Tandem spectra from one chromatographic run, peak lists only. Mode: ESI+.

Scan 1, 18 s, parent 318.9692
**strong** 80.9483, 82.9454, 135.0027, 203.0523
**weak** 62.9824, 132.9871, 138.9063, 140.9033, 191.0400, 194.0222, 200.9742, 204.0556, 205.0566

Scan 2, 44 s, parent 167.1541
**strong** 84.9602, 102.9706, 167.1541
**weak** 97.0288, 118.0348, 120.0807, 120.9809, 121.0843, 125.9864, 126.9719, 128.0193, 143.9968, 144.9826, 146.0299

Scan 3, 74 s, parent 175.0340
**strong** 97.0080, 106.9922, 125.0025, 128.9507, 135.9452, 146.9612, 158.0027, 175.0340
**weak** 55.9351, 57.0707, 62.9824, 70.0658, 70.9585, 72.0813, 75.0022, 78.9976, 86.0065, 88.9688, 90.9481, 107.9507, 114.9718, 125.9612, 126.9555, 129.0910, 148.0184, 151.9372, 153.9558, 158.9610, 166.0290

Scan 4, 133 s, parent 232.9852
**strong** 153.0285, 232.9852
**weak** 56.9490, 96.9221, 113.9637, 121.1004, 125.9358, 133.0651, 164.9205, 165.9322, 195.9942, 201.9454

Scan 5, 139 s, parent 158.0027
**strong** 55.9351, 97.0079, 106.9921, 113.9638, 125.0025, 128.9507, 135.9452
**weak** 70.0657, 70.9585, 72.0814, 72.9377, 73.9455, 78.9975, 88.9688, 89.9401, 90.9480, 90.9770, 98.0967, 105.9350, 107.9506, 108.9587, 111.9685, 114.9716, 115.9794, 117.9592, 125.9610, 126.0063, 131.9741, 141.1383, 141.9583, 143.0130, 146.9611, 148.0187, 149.9849, 153.9556, 158.0026

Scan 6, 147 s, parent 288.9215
**strong** 90.9770, 220.9343
**weak** 74.9169, 82.0939, 88.0007, 89.0756, 98.8567, 136.8797, 164.9202, 212.2704, 222.8792

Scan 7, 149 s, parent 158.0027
**strong** 55.9351, 95.0859, 97.0079, 106.9922, 113.9638, 125.0025, 128.9507, 135.9452
**weak** 70.0657, 70.9584, 72.0813, 72.9377, 78.9976, 88.9688, 89.9404, 90.9480, 90.9771, 98.0968, 105.9351, 107.9507, 107.9955, 111.9686, 112.0758, 114.0914, 114.9715, 125.9610, 126.0058, 130.0079, 131.9742, 141.1389, 141.9583, 146.9611, 148.0184, 149.9846, 153.9556, 158.0027

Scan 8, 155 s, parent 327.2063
**strong** 327.2061
**weak** 70.0492, 80.9484, 82.9453, 87.8823, 128.0353, 202.8718, 203.0638, 263.1345, 309.1953

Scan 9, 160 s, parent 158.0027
**strong** 55.9351, 97.0079, 106.9921, 113.9638, 125.0025, 128.9507, 131.9741, 135.9452
**weak** 70.0658, 70.9585, 72.0814, 72.9377, 73.9454, 78.9976, 88.9688, 89.9403, 90.9481, 90.9770, 95.0859, 98.0967, 107.9506, 111.9686, 112.0760, 114.9715, 115.9796, 119.1331, 125.9610, 130.0080, 141.1386, 141.9584, 146.9612, 148.0184, 149.9849, 153.9557, 154.9898, 158.0025

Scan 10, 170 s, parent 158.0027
**strong** 55.9351, 97.0079, 106.9922, 113.9638, 125.0025, 128.9507
**weak** 57.0342, 70.0658, 70.9584, 72.0814, 72.9377, 73.9458, 78.9975, 88.9688, 89.9402, 90.9481, 90.9770, 93.9465, 95.0858, 98.0969, 102.8875, 104.9939, 107.9507, 108.9585, 111.9686, 114.0915, 125.9611, 130.0080, 131.9743, 135.9453, 141.1380, 141.9586, 146.9613, 148.0183, 149.9845, 153.9556

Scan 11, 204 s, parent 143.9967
**strong** 84.9602, 100.1124, 114.1153, 121.9662
**weak** 55.0550, 56.9654, 58.0658, 59.0610, 62.9297, 72.0814, 74.0970, 78.9975, 79.0183, 85.0289, 85.0654, 85.0765, 86.0969, 97.0080, 98.0604, 98.0968, 101.1158, 102.9705, 103.9559, 104.0085, 115.1186, 116.9721, 120.0237, 120.9810, 122.0195, 128.1430, 131.1184, 135.0075, 139.0297, 143.9971

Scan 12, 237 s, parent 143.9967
**strong** 84.9602, 100.1124, 114.1153, 121.9662
**weak** 55.0550, 56.9655, 58.0659, 62.9297, 70.0132, 72.0814, 73.0847, 79.0184, 85.0288, 85.0766, 86.0968, 88.0236, 97.0079, 98.0606, 98.0968, 101.1157, 102.0132, 102.9706, 103.9559, 115.1186, 116.9721, 120.0237, 120.9807, 122.0194, 126.0549, 129.0000, 138.0340

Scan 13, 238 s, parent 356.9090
**strong** 90.9771, 220.9341, 288.9213
**weak** 56.9073, 80.9483, 82.9454, 88.0951, 157.9250, 164.9202, 197.8890, 211.8585, 219.2769, 224.9915, 277.3410, 344.2551

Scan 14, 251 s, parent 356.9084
**strong** 90.9770, 220.9344, 288.9220
**weak** 80.9484, 82.9454, 113.0381, 120.9192, 135.0944, 172.7884, 230.8634, 300.3326, 319.1545

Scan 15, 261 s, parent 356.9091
**strong** 90.9770, 220.9342, 288.9210
**weak** 57.0766, 80.9483, 82.9454, 94.8596, 96.1198, 96.9221, 180.8499, 223.9036, 345.9382

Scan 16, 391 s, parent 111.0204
**strong** 87.0044, 88.0046, 89.0023, 97.0098
**weak** 65.9414, 69.0455, 70.0658, 72.9379, 77.9991, 83.0609, 87.8813, 90.9481, 96.0097, 98.0075, 99.0753, 106.0152

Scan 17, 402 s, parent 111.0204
**strong** 87.0045, 88.0046, 89.0024, 97.0098
**weak** 70.0293, 70.0658, 72.9376, 77.9991, 78.9995, 96.0020, 96.0096, 98.0075, 106.0149

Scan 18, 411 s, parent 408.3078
**strong** 81.0190, 94.0266, 221.1748, 250.1773, 266.1725
**weak** 82.9449, 89.0602, 90.9771, 108.0422, 122.0578, 136.0732, 150.0887, 159.1813, 164.1044, 172.2188, 178.1199, 185.0783, 192.1357, 195.1223, 206.1515, 236.1617, 248.1616, 251.1815, 386.1850

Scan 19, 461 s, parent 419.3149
**strong** 57.0706, 71.0861, 85.1016, 149.0231
**weak** 58.0739, 72.0894, 86.1050, 127.1481, 150.0265, 167.0335

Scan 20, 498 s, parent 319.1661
**strong** 184.8887, 319.1659
**weak** 64.9780, 90.9770, 107.0607, 182.8942, 213.1130, 237.1131, 252.8758, 278.1395, 302.1388

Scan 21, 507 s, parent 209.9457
**strong** 80.9484, 84.9602, 146.0297
**weak** 57.0535, 60.0598, 60.0815, 64.0165, 85.9635, 86.9563, 86.9645, 87.9564, 88.9530, 102.9706, 106.0692, 118.0351, 125.9864, 126.9897, 128.0193, 143.9966, 144.9827, 145.0002, 145.9926, 146.0577, 147.0250, 147.0306, 151.0391, 164.0403, 169.0460, 184.0073, 184.9644

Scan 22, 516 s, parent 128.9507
**strong** 87.0044, 113.9638
**weak** 72.9375, 77.9992, 86.0068, 96.0097, 97.0079, 110.0201, 111.9685

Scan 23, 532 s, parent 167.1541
**strong** 84.9602, 167.1541
**weak** 102.9705, 118.0350, 120.9810, 125.9862, 126.9720, 128.0193, 142.9668, 143.9668, 143.9966, 144.9824, 146.0297

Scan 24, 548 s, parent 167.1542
**strong** 84.9601, 102.9705, 167.1541
**weak** 56.9655, 85.9634, 110.0088, 112.0624, 116.9665, 118.0349, 120.9808, 125.9643, 125.9861, 126.9718, 128.0192, 136.0451, 139.1226, 143.9669, 143.9966, 146.0294, 154.1392

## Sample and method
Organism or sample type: Homo sapiens
Instrument: Q Exactive
Material: blood plasma
Title: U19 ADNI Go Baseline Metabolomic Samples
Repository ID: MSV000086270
